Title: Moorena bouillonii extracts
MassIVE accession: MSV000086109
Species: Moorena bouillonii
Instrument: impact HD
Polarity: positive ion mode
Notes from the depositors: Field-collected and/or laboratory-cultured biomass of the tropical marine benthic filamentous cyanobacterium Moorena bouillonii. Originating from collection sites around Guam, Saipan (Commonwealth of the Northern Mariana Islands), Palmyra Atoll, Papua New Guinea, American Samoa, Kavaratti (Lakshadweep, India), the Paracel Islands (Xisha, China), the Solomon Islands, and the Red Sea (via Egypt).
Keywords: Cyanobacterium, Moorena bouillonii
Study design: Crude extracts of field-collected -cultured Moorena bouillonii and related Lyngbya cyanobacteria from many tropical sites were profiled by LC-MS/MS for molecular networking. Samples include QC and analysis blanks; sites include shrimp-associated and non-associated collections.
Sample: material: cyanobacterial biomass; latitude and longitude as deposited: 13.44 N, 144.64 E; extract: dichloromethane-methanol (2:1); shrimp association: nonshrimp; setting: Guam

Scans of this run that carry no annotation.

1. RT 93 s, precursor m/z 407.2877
strong (>30%): 135.0919
medium (5-30%): 107.0578 136.0961 309.2112 325.1346 119.0587
weak (<5%): 307.1226 185.1134 93.0394 91.0236 105.0414 100.0828 310.2152 307.1940 183.0988 171.0984 209.1144 245.0840

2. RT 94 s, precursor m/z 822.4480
strong (>30%): 822.4482
medium (5-30%): 668.3088 682.3296
weak (<5%): 567.2623 553.2443 570.2972 513.2978 510.3017 670.3184 820.4898 381.2508 669.3068 683.3265 386.1432 820.4280 458.1665 568.2662 585.2754

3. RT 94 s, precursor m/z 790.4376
strong (>30%): 586.2982 587.3020 790.4351
medium (5-30%): 526.2768 588.3041 466.2530 772.4272
weak (<5%): 441.2202 712.4086 730.4114 501.2445 381.1984 479.2905 351.2495 731.4208 488.3074 567.3262 687.3690

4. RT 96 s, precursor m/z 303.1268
strong (>30%): 105.0049 105.0412 225.0741
medium (5-30%): 147.0204 303.1270 106.0084 106.0444 226.0778
weak (<5%): 148.0241 199.0576 77.0055 103.0244 213.1090 255.1990

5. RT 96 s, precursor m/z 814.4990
strong (>30%): 814.4972 156.0797 243.1556 441.2704 418.1730 213.1437 128.0813
medium (5-30%): 469.2670 524.3702 186.0572 572.3318 442.2729 564.4044 100.0833 175.1284 796.4818 496.3734 322.1926

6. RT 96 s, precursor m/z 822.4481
strong (>30%): 822.4492
medium (5-30%): 567.2601 513.3013 682.3226
weak (<5%): 668.3101 553.2473 683.3307 568.2615 669.3093 509.2520 458.1692 381.2535 510.2932 820.4750 514.3072 570.3011 820.4151 386.1416

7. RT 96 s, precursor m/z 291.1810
strong (>30%): 291.1788 131.0607 93.0391 165.1086 95.0565 105.0407 159.0951 107.0559 117.0431 79.0219 121.0388 147.0934 119.0603 143.0623 164.0997 129.0448 91.0231 135.0916

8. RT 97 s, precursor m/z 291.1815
strong (>30%): 291.1801 145.0783 121.0384 215.0677 107.0578 131.0609 91.0240 119.0577 165.1070 95.0564 79.0212 105.0412 95.0200 81.0392 169.0792 121.0739 151.0879
medium (5-30%): 133.0766

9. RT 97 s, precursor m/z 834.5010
strong (>30%): 834.4999 774.4793
medium (5-30%): 714.4568 775.4826 715.4610 654.4338 629.4045 156.0798 831.4805 776.4818 656.4157
weak (<5%): 567.4014 832.4873 569.3796 507.3791 716.4479 655.4406 630.4047

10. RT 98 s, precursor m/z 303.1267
strong (>30%): 105.0050 105.0411 225.0746
medium (5-30%): 147.0207 303.1265 106.0091 77.0051
weak (<5%): 91.0244 213.1102 106.0440 103.0252 199.0595 226.0759 148.0238 95.0197 119.0579 147.0952 199.0957

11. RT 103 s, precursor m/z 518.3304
strong (>30%): 176.1078 518.3298 114.1005
medium (5-30%): 177.1109
weak (<5%): 115.1039

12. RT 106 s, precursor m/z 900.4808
strong (>30%): 900.4813
medium (5-30%): 343.1700 325.1594 275.1038 247.0704 257.0927 307.1466 229.0590
weak (<5%): 344.1742 331.1755 467.2860 326.1624 239.0806 810.5518 211.0470 678.4122 785.4138 361.1823

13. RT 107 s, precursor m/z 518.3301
strong (>30%): 176.1080 518.3299 114.1004
medium (5-30%): 177.1111
weak (<5%): 115.1039

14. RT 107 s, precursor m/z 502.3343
strong (>30%): 114.1004 502.3344
medium (5-30%): 160.1114 115.1038

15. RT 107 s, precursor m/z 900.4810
strong (>30%): 900.4808
medium (5-30%): 343.1706 325.1589 275.1043 257.0923 247.0706
weak (<5%): 307.1479 229.0589 344.1735 467.2856 331.1753 785.4197 326.1614 678.4114 239.0798 580.3373 473.2943 810.5493

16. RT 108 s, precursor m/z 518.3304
strong (>30%): 176.1078 518.3295 114.1003
medium (5-30%): 177.1110
weak (<5%): 115.1035

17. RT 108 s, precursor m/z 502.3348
strong (>30%): 114.1005 502.3337
medium (5-30%): 160.1111 115.1037

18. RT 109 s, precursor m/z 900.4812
strong (>30%): 900.4799
medium (5-30%): 343.1704 325.1589 247.0700 229.0589
weak (<5%): 275.1026 467.2817 307.1488 331.1758 211.0476 326.1637 580.3370 257.0915 678.4097 344.1734 785.4144 810.5445 473.2919

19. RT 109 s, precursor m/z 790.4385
strong (>30%): 586.2977 587.3006 790.4360
medium (5-30%): 526.2756 588.3023
weak (<5%): 441.2200 772.4269 466.2523 527.2802 501.2446 381.1954 507.3076 524.3168 712.4072 567.3273 652.3823 383.1996 627.3502

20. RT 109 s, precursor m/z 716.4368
strong (>30%): 480.3044 716.4355 596.3905 656.4138 597.3967
medium (5-30%): 511.3373 540.3270 481.3073 395.2501 657.4179 291.1808 445.1566 541.3272 512.3407 396.2535 571.3570
weak (<5%): 322.1937 482.3077

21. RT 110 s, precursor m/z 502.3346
strong (>30%): 114.1004 502.3346
medium (5-30%): 160.1114 115.1038

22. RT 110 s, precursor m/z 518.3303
strong (>30%): 176.1078 518.3295 114.1004
medium (5-30%): 177.1111
weak (<5%): 115.1033

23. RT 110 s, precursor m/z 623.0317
strong (>30%): 623.0314 540.0039 477.9859
medium (5-30%): 558.0153 393.9644 475.9893 455.9821 413.9709 541.0058 415.9662 331.9450 351.9509 289.9312
weak (<5%): 353.9472 457.9790 478.9845

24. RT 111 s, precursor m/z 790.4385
strong (>30%): 586.2979 587.3016 790.4366
medium (5-30%): 526.2751 588.3047
weak (<5%): 501.2433 772.4263 712.4054 466.2527 441.2191 524.3176 527.2791 567.3271 507.3059 773.4285 381.1962 627.3519 525.3181

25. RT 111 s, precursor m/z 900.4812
strong (>30%): 900.4807
medium (5-30%): 343.1705 325.1589 247.0709 229.0589 307.1479 467.2835
weak (<5%): 211.0467 344.1726 331.1751 326.1616 678.4097 313.1641 473.2954 820.4857 785.4164 810.5513 468.2869

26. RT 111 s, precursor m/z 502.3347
strong (>30%): 114.1005 502.3341
medium (5-30%): 160.1113 115.1039
weak (<5%): 72.0468

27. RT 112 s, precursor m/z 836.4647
strong (>30%): 836.4644
medium (5-30%): 682.3258 567.2596
weak (<5%): 683.3297 568.2634 386.1434 684.3320 458.1669

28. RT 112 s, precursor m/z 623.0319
strong (>30%): 623.0315 540.0043 477.9855
medium (5-30%): 558.0151 475.9900 393.9640 455.9826 413.9702 415.9671 541.0067 331.9451 351.9510 289.9319
weak (<5%): 457.9784 290.9148 353.9482

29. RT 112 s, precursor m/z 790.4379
strong (>30%): 586.2974 587.3017 790.4364
medium (5-30%): 526.2762 588.3028 524.3165
weak (<5%): 441.2209 501.2443 772.4268 466.2522 527.2772 712.4048 383.1960 507.3040 381.1991 652.3864 525.3201 773.4300

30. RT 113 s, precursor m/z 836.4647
strong (>30%): 836.4642
medium (5-30%): 682.3259 567.2601
weak (<5%): 683.3293 568.2641 684.3282 386.1436 458.1701 569.2639

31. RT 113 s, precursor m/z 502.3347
strong (>30%): 114.1004 502.3344
medium (5-30%): 160.1112 115.1038

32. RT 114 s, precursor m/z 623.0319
strong (>30%): 623.0319 540.0046
medium (5-30%): 477.9860 558.0153 475.9902 393.9641 455.9827 413.9703 415.9664 541.0059 331.9445 351.9515 457.9783
weak (<5%): 289.9319

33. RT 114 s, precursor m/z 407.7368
strong (>30%): 100.0827 156.0257 116.0434
medium (5-30%): 292.1614 121.0382 114.9945 182.0975 168.0261 137.1086 243.1554 397.2992 333.1170 182.0437 270.1935 246.0989 135.0556 201.1050 264.1092

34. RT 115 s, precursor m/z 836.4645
strong (>30%): 836.4645
medium (5-30%): 682.3266 567.2604
weak (<5%): 683.3294 568.2635 684.3299 386.1451 458.1680 569.2631

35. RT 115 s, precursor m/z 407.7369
strong (>30%): 100.0828 156.0251 116.0439 292.1624
medium (5-30%): 137.1080 121.0384 168.0266 182.0974 397.3001 243.1552 333.1180 114.9945 270.1944 182.0442 135.0565 201.1048 264.1078 208.0623

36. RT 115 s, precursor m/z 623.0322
strong (>30%): 623.0317 540.0045
medium (5-30%): 477.9860 558.0154 393.9647 475.9908 455.9820 413.9716 415.9670 541.0075 331.9445 351.9517
weak (<5%): 289.9327 457.9795 373.9573

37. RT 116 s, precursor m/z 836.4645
strong (>30%): 836.4644
medium (5-30%): 682.3262 567.2607
weak (<5%): 683.3290 568.2630 684.3272 386.1439 458.1678 569.2609

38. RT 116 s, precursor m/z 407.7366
strong (>30%): 100.0828 156.0255 116.0436
medium (5-30%): 292.1614 137.1081 168.0265 121.0382 182.0983 243.1561 397.2997 182.0433 114.9936 270.1941 333.1173 135.0555 246.0977 208.0619 264.1083

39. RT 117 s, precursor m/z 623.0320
strong (>30%): 623.0319 540.0048
medium (5-30%): 477.9861 558.0151 393.9647 475.9913 455.9837 415.9669 413.9720 541.0076 331.9444 351.9521 289.9319 457.9807
weak (<5%): 373.9578

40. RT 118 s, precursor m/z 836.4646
strong (>30%): 836.4645
medium (5-30%): 682.3262 567.2611
weak (<5%): 683.3303 568.2650 684.3289 386.1445 458.1687 569.2635

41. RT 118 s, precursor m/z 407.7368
strong (>30%): 100.0827 156.0252 116.0437
medium (5-30%): 292.1622 121.0382 137.1083 182.0979 168.0267 397.3011 114.9939 333.1180 243.1559 270.1937 182.0440 246.0973 208.0618 135.0562 102.0261

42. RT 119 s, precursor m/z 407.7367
strong (>30%): 100.0828 156.0256 116.0438
medium (5-30%): 292.1619 137.1082 168.0268 121.0385 182.0979 114.9937 243.1551 397.3016 182.0443 333.1172 208.0617 270.1939 135.0564 264.1079 246.0974

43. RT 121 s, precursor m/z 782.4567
strong (>30%): 782.4545 142.0621 199.1255
medium (5-30%): 114.0638 554.3066 292.1609 697.4004 469.2480 168.0811 555.3086 168.0263 229.1399 667.3891 584.3168 669.3698 156.0805 407.2319 263.1257

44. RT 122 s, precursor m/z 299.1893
strong (>30%): 145.0776 299.1896
medium (5-30%): 146.0818 197.1142 282.2658 284.1641 131.0598 169.0794 147.0932 159.0959 121.0746 185.1114
weak (<5%): 171.0949 105.0422 157.0796 130.0517 183.0984 133.0757

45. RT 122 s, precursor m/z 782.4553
strong (>30%): 782.4546 142.0622
medium (5-30%): 199.1258 114.0639 554.3033 292.1618 697.4001 469.2485 229.1395 584.3145 168.0808 555.3055 156.0796 143.0661 698.4017 667.3911 86.0655 738.4620

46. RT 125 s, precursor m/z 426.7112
strong (>30%): 309.2101 182.0977 409.3033 345.1946
medium (5-30%): 185.1124 233.0797 261.0783 420.1203 410.3052 137.1072 183.0984 391.2924 350.1444 303.1452 171.0967 301.1110 145.0789 310.2166

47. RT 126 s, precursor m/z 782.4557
strong (>30%): 782.4559 142.0627
medium (5-30%): 199.1261 114.0641 156.0798 554.3044 292.1605 697.4006 469.2490 229.1383 388.1624 143.0664 168.0269 766.4615 168.0810 584.3145 128.0814 555.3086

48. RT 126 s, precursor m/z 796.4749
strong (>30%): 156.0791 796.4745 128.0810 213.1411
medium (5-30%): 794.4526 554.3047 243.1563 711.4238 469.2467 182.0980 222.1319 234.0806 434.2930 552.2921 423.2611 157.0807 100.0828 467.2324

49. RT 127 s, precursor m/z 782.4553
strong (>30%): 782.4559 142.0623
medium (5-30%): 199.1258 114.0641 156.0796 554.3022 292.1614 388.1635 697.4011 469.2486 168.0268 229.1390 766.4595 213.1423 168.0810 584.3168 143.0660 504.3234

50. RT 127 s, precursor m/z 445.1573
strong (>30%): 445.1569
medium (5-30%): 425.2994 139.9922 151.0535 443.2380 133.0392 133.0791 121.0746 105.0403 123.0549 244.0968 261.0791 426.3000 147.0932
weak (<5%): 221.1339 315.0863 309.0624 159.0944

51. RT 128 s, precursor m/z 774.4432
strong (>30%): 774.4413 714.4212 654.3990 594.3744 655.4032
medium (5-30%): 715.4232 569.3461 509.3245 445.1596 595.3810 656.3990 716.4257 772.4344 447.1579 510.3288 349.2311 570.3475
weak (<5%): 562.3492

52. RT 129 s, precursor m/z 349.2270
strong (>30%): 349.2269
medium (5-30%): 105.0411 325.1567 103.0268 347.2077 91.0217 109.0723 182.0418 95.0547 147.0582 307.1773 145.0785 117.0421 79.0233 133.0761 129.0444 307.1538 173.0225

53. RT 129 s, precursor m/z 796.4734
strong (>30%): 156.0794 796.4719
medium (5-30%): 128.0814 213.1426 222.1327 554.3043 434.2992 182.0974 547.3799 711.4117 100.0837 292.1617 469.2477 793.5015 243.1562 713.4079 555.3056 445.1608

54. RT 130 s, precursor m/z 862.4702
strong (>30%): 156.0793 243.1556 862.4723 213.1427 828.5163
medium (5-30%): 128.0811 182.0985 619.3177 829.5189 796.4904 150.0690 620.3142 860.4948 100.0827 397.2978 534.2636 746.4197 747.4044

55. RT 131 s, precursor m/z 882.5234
strong (>30%): 882.5244
medium (5-30%): 335.2244 222.1331 767.4553
weak (<5%): 336.2259 768.4586 586.3448 324.2165 820.4869 821.4910 822.4734 223.1348 769.4661 156.0778 447.1517 879.4098 769.3837 696.3603

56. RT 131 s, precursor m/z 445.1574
strong (>30%): 445.1560
medium (5-30%): 425.3003 145.0774 442.2441 187.0917 233.0798 161.0754 360.1708 185.1134 105.0419 119.0574 315.0827 309.0621 182.0977 407.2885 135.0925 147.0927 183.0999

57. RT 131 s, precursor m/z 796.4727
strong (>30%): 156.0796 796.4734
medium (5-30%): 213.1425 128.0821 554.3043 222.1331 793.5010 547.3827 243.1555 182.0985 711.4240 445.1613 469.2514 321.2050 434.2990 157.0807 292.1595 713.4077

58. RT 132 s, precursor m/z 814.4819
strong (>30%): 156.0795 418.1735 814.4802 796.4724 213.1427 128.0815
medium (5-30%): 797.4769 812.4661 397.2997 290.1449 243.1556 545.2769 182.0976 333.1183 156.0258 419.1772 100.0826 711.4147

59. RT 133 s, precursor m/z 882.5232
strong (>30%): 882.5244
weak (<5%): 767.4586 335.2238 586.3445 768.4613 222.1308 769.4632 769.3851 658.3650 640.3609 821.4742 587.3552 790.2168 820.4934

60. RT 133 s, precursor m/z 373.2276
strong (>30%): 373.2271
medium (5-30%): 117.0420 341.2014 371.2089 91.0226 157.0787 245.0840
weak (<5%): 145.0832 313.2053 255.0908 297.2112 359.2099 313.1677 155.0632 105.0049 333.1236 181.1146 299.0710

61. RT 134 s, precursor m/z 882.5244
strong (>30%): 882.5241
weak (<5%): 767.4609 586.3475 768.4668 790.2245 850.2466 335.2252 587.3535 696.3637 658.3694 851.2540 640.3553 880.5152

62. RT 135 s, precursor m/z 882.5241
strong (>30%): 882.5234
medium (5-30%): 767.4578
weak (<5%): 586.3467 790.2225 768.4597 850.2430 791.2249 658.3694 222.1305 826.1973 587.3470 696.3616 640.3609

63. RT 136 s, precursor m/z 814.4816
strong (>30%): 156.0795 814.4819 812.4641 418.1747 796.4745 213.1422
medium (5-30%): 290.1459 128.0818 243.1556 397.3003 797.4741 182.0980 100.0827 545.2795 333.1164 419.1774 157.0842 709.4039

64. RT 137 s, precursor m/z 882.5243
strong (>30%): 882.5236
medium (5-30%): 767.4606
weak (<5%): 790.2241 850.2459 586.3492 768.4615 791.2302 851.2490 826.2044 792.2172 587.3527 852.2418 769.4654 696.3599 866.2433 640.3620 864.2367 579.0546

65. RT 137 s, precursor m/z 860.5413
strong (>30%): 156.0794 828.5151 829.5186 796.4858 213.1430
medium (5-30%): 128.0812 243.1562 797.4909 182.0980 860.5396 373.1680 830.5208 441.2737 432.2074 397.3001 586.3469 100.0828 157.0823

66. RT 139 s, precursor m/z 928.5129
strong (>30%): 928.5123
weak (<5%): 467.2825 926.5279 678.4113 580.3359 473.2922 821.4893 820.4810 813.4471 679.4233 870.4696 886.4644 468.2883 814.4531 312.1331 581.2964 871.4693 530.3821

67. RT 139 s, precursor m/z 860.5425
strong (>30%): 156.0797 828.5143 829.5179 796.4875 213.1423
medium (5-30%): 128.0811 243.1555 182.0986 797.4924 373.1691 830.5211 860.5396 554.3206 441.2698 469.2643 432.2072 157.0827 586.3427

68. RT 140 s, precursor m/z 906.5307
strong (>30%): 156.0796 906.5311 213.1425
medium (5-30%): 128.0813 243.1551 846.4712 182.0981 847.4737 206.0669 604.3034 157.0836 821.4738 779.4301 100.0839 468.2144 664.3649 383.1576 904.5475

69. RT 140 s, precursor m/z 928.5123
strong (>30%): 928.5123
weak (<5%): 467.2837 820.4896 678.4092 926.5351 473.2936 468.2895 813.4482 580.3375 679.4129 821.4911 886.4707 749.4449 870.4739 312.1350 581.2932 341.1360 792.4588

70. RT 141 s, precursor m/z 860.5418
strong (>30%): 156.0795 828.5151 829.5179 796.4877 213.1431 128.0811
medium (5-30%): 797.4913 243.1565 182.0979 860.5441 830.5220 373.1681 441.2693 554.3203 432.2070 260.1140 157.0828 810.5001

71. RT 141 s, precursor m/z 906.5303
strong (>30%): 156.0796 906.5312 213.1429 128.0813
medium (5-30%): 243.1555 846.4738 182.0978 847.4749 157.0827 821.4776 604.3063 468.2145 779.4271 664.3666 100.0825 206.0680 717.4258 121.0380

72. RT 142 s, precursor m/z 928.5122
strong (>30%): 928.5121
weak (<5%): 467.2843 678.4086 820.4870 580.3358 473.2957 813.4492 468.2881 926.5305 821.4875 679.4238 581.2952 886.4648 749.4502 814.4553 341.1396 312.1331 375.2161

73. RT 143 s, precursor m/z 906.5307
strong (>30%): 156.0796 906.5303 213.1421 128.0815
medium (5-30%): 846.4723 243.1559 182.0975 847.4736 157.0826 779.4292 604.3046 100.0829 206.0665 468.2124 821.4762 664.3607 150.0686 383.1573

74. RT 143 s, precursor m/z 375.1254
strong (>30%): 293.1967 373.2280
medium (5-30%): 105.0415 294.2021 345.1870 162.0704 346.1886 245.0797 129.0452 181.0452 121.0744 164.0872 217.0835 310.1685 207.0640 117.0435 373.1569 81.0379
